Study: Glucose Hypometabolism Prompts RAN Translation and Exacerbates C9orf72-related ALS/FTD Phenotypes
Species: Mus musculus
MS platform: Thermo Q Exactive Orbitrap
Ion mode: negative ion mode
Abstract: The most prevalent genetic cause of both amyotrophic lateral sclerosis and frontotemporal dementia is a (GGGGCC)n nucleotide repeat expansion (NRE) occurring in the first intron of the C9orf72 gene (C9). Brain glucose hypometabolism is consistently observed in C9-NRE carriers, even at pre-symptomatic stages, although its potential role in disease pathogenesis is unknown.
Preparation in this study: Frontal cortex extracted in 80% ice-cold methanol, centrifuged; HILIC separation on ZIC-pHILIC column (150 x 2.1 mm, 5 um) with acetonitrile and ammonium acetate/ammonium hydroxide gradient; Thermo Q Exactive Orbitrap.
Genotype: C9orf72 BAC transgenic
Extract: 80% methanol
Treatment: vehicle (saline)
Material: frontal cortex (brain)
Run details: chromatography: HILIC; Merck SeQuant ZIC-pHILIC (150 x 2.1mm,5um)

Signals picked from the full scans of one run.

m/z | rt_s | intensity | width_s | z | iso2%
132.982 | 779 | 2.4e4 | 27 | - | -
270.935 | 779 | 2.3e4 | 13 | - | -
436.965 | 779 | 2.3e4 | 8 | - | -
174.955 | 779 | 1.9e4 | 15 | - | -
142.998 | 779 | 1.8e4 | 14 | - | -
116.929 | 779 | 1.8e4 | 17 | - | -
173.009 | 780 | 1.7e5 | 15 | - | -
122.025 | 780 | 1.5e5 | 5 | - | -
398.955 | 780 | 5.5e4 | 9 | - | -
280.909 | 780 | 3.2e4 | 22 | - | -
449.034 | 780 | 2.5e4 | 9 | - | -
396.853 | 780 | 2.0e4 | 9 | - | -
112.023 | 780 | 1.9e4 | 25 | - | -
298.931 | 781 | 4.2e4 | 22 | - | -
414.977 | 781 | 4.1e4 | 8 | - | -
276.895 | 781 | 3.5e4 | 21 | - | -
128.030 | 781 | 2.6e4 | 30 | - | -
143.046 | 781 | 1.9e4 | 36 | - | -
254.936 | 781 | 1.7e4 | 22 | - | -
272.947 | 782 | 1.4e5 | 27 | - | -
121.039 | 782 | 5.5e4 | 319 | - | -
440.028 | 782 | 3.8e4 | 13 | - | -
150.056 | 782 | 2.8e4 | 41 | - | -
89.002 | 782 | 2.8e4 | 166 | - | -
308.968 | 784 | 6.6e4 | 25 | - | -
163.025 | 784 | 5.3e4 | 45 | - | -
164.071 | 784 | 4.7e4 | 106 | - | -
131.071 | 784 | 3.8e4 | 303 | - | -
100.040 | 784 | 2.9e4 | 32 | - | -
126.056 | 784 | 2.9e4 | 158 | - | -
145.087 | 784 | 2.2e4 | 25 | - | -
111.028 | 784 | 1.9e4 | 28 | - | -
127.003 | 785 | 5.9e4 | 11 | - | -
579.986 | 785 | 4.4e4 | 14 | - | -
601.968 | 785 | 1.7e4 | 6 | - | -
78.959 | 786 | 1.9e5 | 13 | - | -
168.991 | 786 | 1.7e5 | 15 | - | -
384.032 | 786 | 9.0e4 | 15 | - | -
143.071 | 786 | 6.5e4 | 322 | - | -
303.012 | 786 | 5.5e4 | 14 | - | -
519.994 | 786 | 2.6e4 | 9 | - | -
152.046 | 786 | 2.4e4 | 152 | - | -
362.027 | 786 | 2.0e4 | 8 | - | -
460.028 | 787 | 1.9e5 | 14 | 1 | -
267.035 | 787 | 8.2e4 | 13 | - | -
482.009 | 787 | 6.4e4 | 14 | - | -
125.900 | 787 | 5.4e4 | 26 | - | -
725.109 | 787 | 3.9e4 | 6 | - | -
154.051 | 787 | 3.6e4 | 303 | - | -
350.950 | 787 | 2.6e4 | 6 | - | -
159.102 | 787 | 2.5e4 | 41 | - | -
170.082 | 787 | 2.3e4 | 39 | - | -
133.024 | 789 | 8.5e4 | 14 | - | -
238.977 | 789 | 7.5e4 | 14 | - | -
133.226 | 789 | 7.1e4 | 11 | - | -
558.004 | 789 | 3.3e4 | 11 | - | -
139.040 | 789 | 3.2e4 | 25 | - | -
138.056 | 789 | 3.0e4 | 272 | - | -
128.030 | 789 | 2.7e4 | 49 | - | -
351.037 | 789 | 2.6e4 | 7 | - | -
162.031 | 789 | 1.9e4 | 10 | - | -
133.223 | 789 | 1.9e4 | 9 | - | -
130.015 | 789 | 1.9e4 | 11 | - | -
349.021 | 790 | 1.4e5 | 13 | - | -
464.946 | 790 | 1.2e5 | 10 | 1 | -
252.973 | 790 | 7.9e4 | 14 | - | -
132.804 | 790 | 7.7e4 | 13 | - | -
315.957 | 790 | 6.6e4 | 23 | - | -
247.166 | 790 | 6.0e4 | 18 | - | -
169.087 | 790 | 5.2e4 | 307 | - | -
289.017 | 790 | 5.0e4 | 10 | - | -
348.025 | 790 | 4.0e4 | 11 | - | -
128.073 | 790 | 2.7e4 | 61 | - | -
518.054 | 790 | 2.6e4 | 6 | - | -
420.091 | 790 | 2.5e4 | 6 | - | -
143.108 | 791 | 1.1e5 | 327 | - | -
72.993 | 791 | 8.1e4 | 18 | - | -
215.017 | 791 | 6.3e4 | 10 | - | -
101.061 | 791 | 4.7e4 | 323 | - | -
159.010 | 791 | 2.8e4 | 16 | - | -
290.981 | 791 | 2.4e4 | 6 | - | -
153.056 | 791 | 1.9e4 | 62 | - | -
393.044 | 792 | 7.1e4 | 14 | - | -
141.019 | 792 | 6.8e4 | 6 | - | -
109.029 | 792 | 3.5e4 | 76 | - | -
401.029 | 792 | 3.1e4 | 9 | - | -
205.072 | 792 | 3.0e4 | 96 | - | -
133.002 | 794 | 7.4e4 | 15 | - | -
150.002 | 794 | 3.9e4 | 67 | - | -
115.051 | 794 | 2.3e4 | 115 | - | -
135.050 | 794 | 2.1e4 | 193 | - | -
227.201 | 794 | 2.0e4 | 25 | - | -
535.037 | 795 | 6.9e4 | 16 | - | -
127.003 | 795 | 6.7e4 | 20 | - | -
115.076 | 795 | 5.1e4 | 336 | - | -
685.006 | 795 | 4.5e4 | 13 | - | -
161.035 | 795 | 3.3e4 | 165 | - | -
140.046 | 795 | 2.8e4 | 64 | - | -
472.909 | 795 | 2.7e4 | 14 | - | -
479.007 | 795 | 2.3e4 | 9 | - | -
